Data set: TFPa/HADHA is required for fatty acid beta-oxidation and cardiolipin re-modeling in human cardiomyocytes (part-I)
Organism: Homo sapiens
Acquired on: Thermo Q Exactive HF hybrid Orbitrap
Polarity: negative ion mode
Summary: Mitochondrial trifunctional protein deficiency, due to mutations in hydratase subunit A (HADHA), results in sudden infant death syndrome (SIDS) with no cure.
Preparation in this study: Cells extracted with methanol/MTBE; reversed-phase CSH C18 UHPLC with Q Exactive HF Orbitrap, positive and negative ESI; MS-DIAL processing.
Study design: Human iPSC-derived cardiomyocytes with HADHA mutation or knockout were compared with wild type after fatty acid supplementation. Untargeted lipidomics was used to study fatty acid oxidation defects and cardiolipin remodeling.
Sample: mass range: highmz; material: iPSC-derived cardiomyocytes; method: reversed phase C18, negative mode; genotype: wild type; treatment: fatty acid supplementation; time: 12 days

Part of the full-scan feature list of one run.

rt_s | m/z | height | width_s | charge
380 | 1568.1119 | 2.8e4 | 5 | -
380 | 1538.1547 | 2.7e4 | 5 | 1
380 | 1645.1299 | 2.4e4 | 5 | -
380 | 1347.8903 | 2.3e4 | 4 | -
380 | 1953.3801 | 2.1e4 | 3 | -
380 | 1744.1436 | 1.9e4 | 5 | 1
380 | 1422.1656 | 2.3e4 | 2 | 1
381 | 1594.1844 | 3.5e4 | 3 | 1
381 | 1954.3806 | 2.4e4 | 3 | 1
381 | 1293.8692 | 2.3e4 | 4 | -
381 | 1584.1543 | 1.0e5 | 5 | 1
381 | 1608.1908 | 9.6e4 | 3 | 1
381 | 1507.1315 | 4.2e4 | 3 | -
381 | 1578.2296 | 2.4e4 | 1 | 1
381 | 1612.0785 | 2.1e4 | 6 | -
381 | 1607.1687 | 1.7e4 | 6 | -
381 | 1539.1563 | 1.7e4 | 2 | -
381 | 1209.7762 | 2.3e4 | 4 | 1
381 | 1291.8622 | 6.7e4 | 5 | 1
382 | 1500.1756 | 8.4e4 | 3 | 1
382 | 1618.2226 | 7.8e4 | 2 | 1
382 | 1889.3481 | 2.6e4 | 3 | -
382 | 1518.1896 | 2.0e4 | 4 | 1
382 | 1317.1196 | 8.4e4 | 3 | 1
382 | 1886.3386 | 8.3e4 | 3 | 1
382 | 1676.1924 | 2.1e4 | 3 | 1
382 | 1916.3718 | 3.3e4 | 4 | -
382 | 1612.1880 | 3.0e4 | 3 | -
382 | 1994.3582 | 2.7e4 | 3 | 1
382 | 1554.2298 | 2.6e4 | 3 | -
382 | 1592.2107 | 2.0e4 | 2 | 1
382 | 1970.3269 | 2.0e4 | 3 | 1
382 | 1587.1548 | 2.0e4 | 3 | 1
382 | 1620.2309 | 4.0e4 | 3 | 1
382 | 1940.4089 | 3.3e4 | 3 | -
382 | 1216.7857 | 3.9e4 | 8 | 1
382 | 1555.2377 | 2.3e4 | 3 | 1
383 | 1941.4129 | 3.7e4 | 3 | 1
383 | 1917.3764 | 1.8e4 | 4 | -
383 | 1260.7823 | 1.3e5 | 3 | 1
383 | 1250.7511 | 3.9e4 | 3 | 1
383 | 1296.7804 | 3.5e4 | 3 | -
383 | 1282.7634 | 2.7e4 | 3 | 1
383 | 1200.7611 | 2.3e4 | 4 | 1
383 | 1343.7884 | 2.3e4 | 3 | 1
383 | 1290.7650 | 1.7e4 | 4 | 1
383 | 1246.7717 | 1.8e4 | 3 | 1
383 | 1357.8009 | 1.7e4 | 3 | -
383 | 1214.7775 | 9.2e4 | 4 | 1
383 | 1342.7866 | 3.0e4 | 3 | -
383 | 1297.7835 | 2.7e4 | 3 | 1
383 | 1905.3548 | 1.7e4 | 5 | -
384 | 1248.7823 | 8.2e4 | 4 | 1
384 | 1504.1078 | 4.9e4 | 5 | 1
384 | 1252.7560 | 2.8e4 | 4 | -
384 | 1356.8018 | 2.3e4 | 3 | -
384 | 1270.7640 | 2.0e4 | 3 | 1
384 | 1335.1302 | 1.8e4 | 4 | 1
384 | 1361.1458 | 1.7e4 | 3 | 1
384 | 1256.7457 | 1.7e4 | 3 | 1
384 | 1450.1600 | 6.7e4 | 2 | 1
384 | 1234.7666 | 5.4e4 | 4 | 1
384 | 1542.1904 | 3.6e4 | 2 | 1
384 | 1224.7368 | 1.7e4 | 4 | 1
384 | 1836.3246 | 7.5e4 | 3 | 1
384 | 1918.3319 | 2.0e4 | 2 | 1
385 | 1810.3094 | 4.2e4 | 3 | 1
385 | 1347.1508 | 1.9e4 | 6 | -
385 | 1568.2098 | 1.9e4 | 3 | -
385 | 1862.3390 | 2.3e4 | 6 | 1
385 | 1474.1243 | 2.7e4 | 4 | -
386 | 1429.0814 | 8.9e4 | 3 | -
386 | 1294.1233 | 7.0e4 | 3 | -
386 | 1408.1042 | 6.4e4 | 3 | -
386 | 1569.2146 | 1.8e4 | 3 | -
386 | 1477.1793 | 5.3e4 | 4 | -
386 | 1506.1242 | 1.3e5 | 6 | 1
386 | 1428.0780 | 1.2e5 | 3 | -
386 | 1293.1199 | 8.2e4 | 3 | -
386 | 1337.8676 | 7.3e4 | 4 | 1
386 | 1476.1785 | 5.8e4 | 4 | -
386 | 1430.0851 | 4.9e4 | 3 | 1
386 | 1584.1788 | 4.8e4 | 3 | 1
386 | 1373.8429 | 3.5e4 | 4 | 1
386 | 1295.1263 | 3.3e4 | 3 | -
386 | 1478.1828 | 2.5e4 | 3 | 1
386 | 1496.0983 | 2.4e4 | 6 | 1
386 | 1475.1287 | 2.4e4 | 5 | -
386 | 1409.1079 | 2.3e4 | 3 | -
386 | 1311.8524 | 4.8e4 | 4 | 1
386 | 1562.1856 | 4.7e4 | 2 | 1
386 | 1397.8905 | 4.0e4 | 3 | 1
386 | 1512.0549 | 3.6e4 | 3 | 1
386 | 1371.8806 | 2.3e4 | 4 | 1
386 | 1536.0730 | 2.4e4 | 3 | 1
387 | 1456.1021 | 1.1e5 | 4 | 1
387 | 1347.8283 | 2.5e4 | 3 | 1
387 | 1517.0818 | 1.8e4 | 3 | -
388 | 1502.1953 | 6.0e4 | 4 | 1
388 | 1614.1337 | 2.0e4 | 4 | 1
388 | 1571.1285 | 2.0e4 | 5 | -
388 | 1538.0682 | 9.7e4 | 3 | 1
388 | 1590.1025 | 3.9e4 | 4 | 1
388 | 1518.1059 | 3.8e4 | 5 | 1
388 | 1617.1266 | 3.3e4 | 3 | 1
388 | 1639.1006 | 2.2e4 | 3 | 1
388 | 1297.8686 | 1.9e4 | 3 | 1
388 | 1578.0733 | 1.7e4 | 3 | 1
388 | 1564.0950 | 7.7e4 | 4 | 1
388 | 1500.1391 | 6.0e4 | 6 | 1
388 | 1522.1160 | 5.1e4 | 6 | 1
388 | 1488.1443 | 2.7e4 | 4 | -
388 | 1237.8464 | 2.6e4 | 3 | -
388 | 1644.1248 | 2.2e4 | 4 | 1
388 | 1463.1386 | 1.7e4 | 5 | 1
389 | 1562.1058 | 9.1e4 | 3 | 1
389 | 1531.1293 | 6.8e4 | 5 | -
389 | 1546.1227 | 2.1e4 | 5 | -
389 | 1646.1099 | 1.7e4 | 4 | 1
389 | 1537.1782 | 1.7e4 | 4 | -
389 | 1578.1792 | 4.4e4 | 4 | 1
389 | 1606.0914 | 4.1e4 | 3 | 1
389 | 1487.1529 | 3.3e4 | 6 | -
389 | 1570.1213 | 2.5e4 | 5 | -
389 | 1638.0951 | 2.1e4 | 3 | -
389 | 1496.1374 | 1.9e4 | 3 | 1
389 | 1489.1523 | 1.7e4 | 3 | -
389 | 1589.1276 | 2.3e4 | 2 | -
389 | 1558.1434 | 2.0e4 | 3 | -
390 | 1535.1589 | 7.7e4 | 4 | 1
390 | 1530.1279 | 6.3e4 | 5 | -
390 | 1630.1333 | 4.5e4 | 3 | 1
390 | 1597.1879 | 3.4e4 | 2 | -
390 | 1588.1172 | 2.6e4 | 4 | -
390 | 1611.1223 | 2.2e4 | 3 | 1
390 | 1616.1619 | 8.6e4 | 3 | 1
390 | 1574.1539 | 5.3e4 | 3 | 1
390 | 1556.1247 | 3.5e4 | 4 | 1
390 | 1598.1488 | 2.8e4 | 3 | -
390 | 1435.1302 | 8.5e4 | 3 | 1
390 | 1700.2843 | 5.8e4 | 3 | 1
390 | 1502.1564 | 5.6e4 | 3 | 1
390 | 1524.1274 | 3.6e4 | 4 | 1
390 | 1768.3165 | 2.1e4 | 2 | -
390 | 1675.2609 | 1.7e4 | 3 | 1
391 | 1530.2305 | 5.9e4 | 3 | -
391 | 1383.8722 | 2.6e4 | 4 | -
391 | 1325.8567 | 1.9e4 | 4 | -
391 | 1600.1960 | 3.6e4 | 1 | 1
391 | 1627.2128 | 2.8e4 | 2 | 1
391 | 1705.2437 | 1.8e4 | 2 | 1
391 | 1623.2403 | 1.3e5 | 3 | 1
391 | 1691.2642 | 9.4e4 | 3 | 1
391 | 1531.2331 | 6.8e4 | 4 | -
391 | 1323.8510 | 5.2e4 | 4 | 1
391 | 1677.2473 | 3.7e4 | 3 | 1
391 | 1667.2248 | 3.1e4 | 3 | 1
391 | 1580.2504 | 2.1e4 | 3 | -
391 | 1653.2385 | 1.9e4 | 8 | 1
391 | 1384.8747 | 1.7e4 | 4 | -
392 | 1563.2228 | 2.5e4 | 4 | 1
392 | 1631.2486 | 2.2e4 | 4 | 1
392 | 1515.2232 | 1.2e5 | 5 | 1
392 | 1617.2681 | 7.2e4 | 3 | 1
392 | 1293.1192 | 6.9e4 | 3 | 1
392 | 1545.2552 | 6.4e4 | 6 | 1
392 | 1532.2395 | 6.3e4 | 3 | 1
392 | 1770.3533 | 5.7e4 | 5 | -
392 | 1375.0959 | 5.6e4 | 4 | 1
392 | 1585.2525 | 5.5e4 | 3 | -
392 | 1489.1867 | 5.0e4 | 3 | 1
392 | 1834.3593 | 4.6e4 | 5 | -
392 | 1296.1225 | 4.3e4 | 2 | 1
392 | 1582.2599 | 4.2e4 | 3 | -
392 | 1598.2485 | 4.2e4 | 3 | 1
392 | 1361.1464 | 4.2e4 | 2 | 1
392 | 1843.4197 | 3.5e4 | 3 | 1
392 | 1649.2483 | 3.4e4 | 4 | 1
392 | 1559.2541 | 3.4e4 | 4 | -
392 | 1447.1386 | 3.1e4 | 3 | 1
392 | 1443.1214 | 2.9e4 | 3 | 1
392 | 1606.2629 | 2.8e4 | 3 | 1
392 | 1393.1792 | 2.7e4 | 3 | -
392 | 1848.3737 | 2.3e4 | 3 | -
392 | 1341.9630 | 2.1e4 | 2 | 1
392 | 1581.2533 | 2.0e4 | 3 | -
392 | 1227.8769 | 1.9e4 | 2 | 1
392 | 1830.4038 | 1.8e4 | 3 | -
392 | 1820.3398 | 3.5e4 | 5 | -
392 | 1837.3492 | 2.0e4 | 5 | -
393 | 1565.2348 | 3.0e4 | 6 | 1
393 | 1709.3519 | 2.3e4 | 5 | -
393 | 1583.2512 | 1.1e5 | 3 | 1
393 | 1755.3601 | 7.7e4 | 4 | -
393 | 1835.3617 | 4.7e4 | 5 | -
393 | 1594.2708 | 4.3e4 | 6 | -
393 | 1771.3541 | 3.3e4 | 5 | 1
393 | 1822.3540 | 3.0e4 | 5 | -
393 | 1554.2785 | 2.7e4 | 4 | 1
393 | 1392.1757 | 2.5e4 | 3 | -
393 | 1586.2522 | 2.0e4 | 3 | 1
393 | 1730.3993 | 1.8e4 | 2 | -
393 | 1571.2677 | 1.8e4 | 6 | -
393 | 1739.3441 | 6.9e4 | 4 | -
393 | 1491.2083 | 3.9e4 | 4 | -
393 | 1415.8991 | 3.7e4 | 4 | -
393 | 1677.8630 | 2.9e4 | 3 | 2
393 | 1690.3405 | 2.9e4 | 6 | -
393 | 1786.3458 | 1.8e4 | 3 | -
393 | 1614.2873 | 1.7e4 | 3 | -
393 | 1626.3625 | 2.0e4 | 4 | -
393 | 1706.3560 | 4.0e4 | 4 | 1
393 | 1684.8719 | 2.2e4 | 3 | 1
394 | 1742.3499 | 1.0e5 | 5 | 1
394 | 1738.3409 | 6.7e4 | 5 | -
394 | 1355.8775 | 6.0e4 | 5 | 1
394 | 1539.2630 | 5.4e4 | 4 | 1
394 | 1821.3452 | 3.5e4 | 5 | -
394 | 1756.3492 | 3.5e4 | 5 | -
394 | 1836.3632 | 3.5e4 | 5 | -
394 | 1492.2209 | 3.4e4 | 3 | 1
394 | 1319.1349 | 3.0e4 | 3 | 1
394 | 1664.8563 | 2.9e4 | 3 | 2
394 | 1553.2747 | 2.8e4 | 4 | -
394 | 1828.3357 | 2.7e4 | 5 | -
394 | 1660.8384 | 2.6e4 | 3 | 1
394 | 1416.9033 | 2.6e4 | 4 | 1
394 | 1401.1124 | 2.6e4 | 3 | 1
394 | 1817.4017 | 2.2e4 | 2 | 1
394 | 1849.3813 | 2.1e4 | 5 | 1
394 | 1842.3536 | 2.1e4 | 4 | -
394 | 1706.8525 | 1.9e4 | 3 | 2
394 | 1579.9764 | 1.7e4 | 9 | 1
394 | 1710.3511 | 1.7e4 | 5 | -
394 | 1624.3478 | 3.8e4 | 4 | 1
394 | 1796.3636 | 1.8e4 | 2 | -
394 | 1811.3971 | 1.7e4 | 4 | 1
394 | 1595.2774 | 2.1e4 | 6 | 1
394 | 1651.8480 | 1.9e4 | 3 | 1
394 | 1816.3407 | 1.8e4 | 5 | -
394 | 1693.3380 | 1.8e4 | 3 | -
395 | 1658.8511 | 1.7e4 | 3 | 1
395 | 1599.3369 | 2.9e4 | 4 | -
395 | 1667.3441 | 1.8e4 | 4 | 1
395 | 1527.2584 | 1.9e4 | 4 | -
395 | 1307.1342 | 1.7e4 | 2 | 1
395 | 1712.3275 | 5.0e4 | 4 | 1
395 | 1745.3262 | 4.9e4 | 6 | 1
395 | 1514.2507 | 3.6e4 | 4 | -
395 | 1808.3449 | 3.6e4 | 4 | -
395 | 1333.1506 | 2.7e4 | 2 | 1
395 | 1598.3336 | 2.6e4 | 4 | -
395 | 1823.3612 | 2.3e4 | 5 | -
395 | 1802.3148 | 2.1e4 | 5 | 1
395 | 1639.3230 | 2.0e4 | 3 | -
395 | 1817.3339 | 1.7e4 | 2 | -
396 | 1618.3250 | 1.2e5 | 3 | 1
396 | 1608.2952 | 3.9e4 | 4 | -
396 | 1794.3287 | 2.8e4 | 5 | 1
396 | 1683.3293 | 2.6e4 | 6 | -
396 | 1757.3430 | 2.4e4 | 5 | 1
396 | 1714.3400 | 6.7e4 | 4 | 1
396 | 1744.3319 | 6.6e4 | 6 | -
396 | 1700.3296 | 6.3e4 | 3 | 1
396 | 1809.3481 | 4.0e4 | 4 | 1
396 | 1730.3087 | 3.7e4 | 4 | 1
396 | 1513.2472 | 3.6e4 | 4 | -
396 | 1782.3371 | 2.6e4 | 4 | 1
396 | 1680.3455 | 2.6e4 | 4 | 1
396 | 1528.2617 | 2.4e4 | 4 | -
396 | 1703.2965 | 2.3e4 | 5 | -
396 | 1811.3142 | 2.0e4 | 3 | 1
396 | 1824.3437 | 1.8e4 | 6 | 1
396 | 1798.3145 | 1.7e4 | 3 | 1
396 | 1722.3103 | 1.8e4 | 6 | -
397 | 1704.2883 | 1.9e4 | 4 | -
397 | 1721.2914 | 1.9e4 | 3 | -
397 | 1693.2745 | 2.0e4 | 2 | 1
397 | 1691.3164 | 2.0e4 | 3 | -
397 | 1557.2969 | 1.7e4 | 3 | -
397 | 1665.3101 | 1.9e4 | 1 | -
397 | 1556.2892 | 1.8e4 | 2 | -
397 | 1692.2847 | 1.8e4 | 2 | -
401 | 1593.2699 | 2.7e4 | 4 | 1
407 | 1587.2800 | 2.6e4 | 4 | 1
408 | 1582.2648 | 3.6e4 | 4 | -
408 | 1602.1810 | 3.1e4 | 3 | 1
408 | 1463.9616 | 2.1e4 | 8 | -
408 | 1595.2832 | 8.6e4 | 3 | 1
408 | 1554.1866 | 7.6e4 | 4 | 1
408 | 1564.1957 | 6.4e4 | 2 | -
408 | 1576.1672 | 5.9e4 | 4 | 1
408 | 1593.2707 | 5.5e4 | 3 | 1
408 | 1580.2008 | 4.3e4 | 3 | 1
408 | 1677.2880 | 2.4e4 | 3 | 1
408 | 1644.1358 | 2.1e4 | 3 | -
408 | 1586.1777 | 6.4e4 | 3 | -
408 | 1642.1287 | 2.0e4 | 4 | -
409 | 1583.2696 | 4.3e4 | 4 | 1
409 | 1584.1709 | 1.2e5 | 3 | 1
409 | 1564.2495 | 9.2e4 | 3 | 1
409 | 1363.8845 | 7.6e4 | 5 | 1
409 | 1569.2703 | 4.3e4 | 3 | 1
409 | 1672.2739 | 4.1e4 | 3 | 1
409 | 1374.1653 | 3.8e4 | 3 | 1
409 | 1423.9103 | 3.6e4 | 4 | 1
409 | 1587.1802 | 2.6e4 | 3 | 1
409 | 1669.1504 | 2.5e4 | 3 | 1
409 | 1604.1887 | 2.5e4 | 4 | -
409 | 1608.2796 | 2.3e4 | 4 | 1
409 | 1643.1326 | 2.3e4 | 3 | -
409 | 1646.2594 | 2.2e4 | 3 | 1
409 | 1610.1837 | 1.7e4 | 3 | 1
409 | 1464.9657 | 1.7e4 | 8 | -
409 | 1666.1674 | 1.7e4 | 3 | 1
411 | 1405.8574 | 1.0e5 | 4 | 1
411 | 1479.8977 | 8.5e4 | 3 | 1
411 | 1455.8529 | 6.5e4 | 4 | 1
411 | 1451.8639 | 5.3e4 | 4 | 1
411 | 1359.8502 | 5.2e4 | 4 | 1
411 | 1441.8448 | 3.0e4 | 4 | -
411 | 1422.8677 | 3.0e4 | 4 | -
411 | 1487.8631 | 2.5e4 | 4 | 1
411 | 1435.8383 | 1.7e4 | 3 | 1
411 | 1501.8808 | 3.3e4 | 4 | 1
411 | 1482.8724 | 2.8e4 | 4 | 1
411 | 1431.8029 | 2.4e4 | 4 | 1
411 | 1477.8312 | 1.8e4 | 4 | 1
411 | 1395.8278 | 4.9e4 | 4 | 1
411 | 1442.8482 | 2.3e4 | 4 | -
422 | 1262.7999 | 6.2e4 | 4 | 1
422 | 1252.7732 | 3.2e4 | 4 | 1
422 | 1276.8168 | 9.0e4 | 4 | 1
422 | 1216.7947 | 5.9e4 | 4 | 1
422 | 1239.2820 | 5.4e4 | 4 | 1
422 | 1264.3017 | 4.5e4 | 3 | 1
422 | 1237.2828 | 3.7e4 | 3 | 1
422 | 1298.7986 | 3.0e4 | 4 | 1
422 | 1358.8243 | 2.0e4 | 4 | 1
422 | 1465.9768 | 1.9e4 | 13 | 1
422 | 1344.8064 | 1.9e4 | 4 | 1
423 | 1284.7799 | 1.9e4 | 4 | 1
424 | 1247.3117 | 3.3e4 | 3 | 1
424 | 1339.8845 | 2.0e4 | 4 | -
424 | 1220.1529 | 6.0e4 | 3 | 1
424 | 1349.1838 | 4.4e4 | 3 | 1
425 | 1536.1742 | 1.7e4 | 4 | 1
425 | 1514.1926 | 1.7e4 | 3 | 1
433 | 1599.3074 | 2.8e4 | 3 | -
433 | 1715.4124 | 1.8e4 | 3 | 1
434 | 1744.3921 | 1.7e4 | 3 | -
434 | 1691.3913 | 1.3e5 | 3 | -
434 | 1266.1460 | 6.9e4 | 3 | -
434 | 1597.3003 | 4.5e4 | 3 | 1
434 | 1839.3985 | 4.0e4 | 3 | 1
434 | 1711.3885 | 2.9e4 | 4 | 1
434 | 1742.3744 | 2.8e4 | 3 | -
434 | 1832.3613 | 1.9e4 | 4 | 1
434 | 1723.3159 | 1.9e4 | 4 | -
434 | 1828.3647 | 1.8e4 | 3 | -
434 | 1856.3877 | 1.8e4 | 4 | -
434 | 1830.3613 | 1.8e4 | 4 | -
434 | 1714.3999 | 1.7e4 | 3 | -
434 | 1825.3577 | 1.8e4 | 2 | 1
434 | 1756.3895 | 1.0e5 | 3 | 1
434 | 1664.3572 | 1.0e5 | 3 | 1
434 | 1692.3836 | 8.9e4 | 3 | 1
434 | 1770.4102 | 7.6e4 | 3 | 1
434 | 1267.1493 | 6.0e4 | 3 | 1
434 | 1746.3655 | 3.9e4 | 3 | 1
434 | 1743.3782 | 3.7e4 | 3 | -
434 | 1838.3974 | 3.6e4 | 3 | -
434 | 1543.2936 | 2.9e4 | 3 | 1
434 | 1710.3871 | 2.8e4 | 3 | -
434 | 1628.3783 | 2.2e4 | 3 | 1
434 | 1724.3143 | 2.2e4 | 3 | -
434 | 1854.3880 | 2.2e4 | 3 | 1
434 | 1348.1500 | 2.1e4 | 3 | 1
434 | 1792.3944 | 2.0e4 | 3 | 1
434 | 1831.3463 | 2.0e4 | 3 | -
434 | 1841.3835 | 2.0e4 | 4 | 1
434 | 1824.3718 | 2.1e4 | 4 | 1
448 | 1330.2143 | 1.1e5 | 3 | 1
448 | 1294.2381 | 6.6e4 | 3 | 1
448 | 1354.2591 | 2.8e4 | 3 | 1
449 | 1304.1988 | 4.9e4 | 3 | 1
449 | 1268.2224 | 2.8e4 | 3 | 1
449 | 1321.3304 | 3.2e4 | 3 | 1
449 | 1325.3287 | 2.1e4 | 3 | 1
450 | 1338.3205 | 4.4e4 | 4 | -
450 | 1324.3294 | 3.7e4 | 3 | -
450 | 1313.3007 | 4.6e4 | 4 | 1
450 | 1311.3013 | 3.1e4 | 4 | 1
450 | 1339.3211 | 5.5e4 | 4 | 1
456 | 1367.9054 | 4.1e4 | 5 | 1
456 | 1389.8870 | 1.7e4 | 4 | 1
458 | 1417.9192 | 2.0e4 | 6 | 1
464 | 1393.9206 | 4.0e4 | 10 | 1
466 | 1470.9524 | 3.8e4 | 8 | -
467 | 1441.9186 | 3.4e4 | 6 | 1
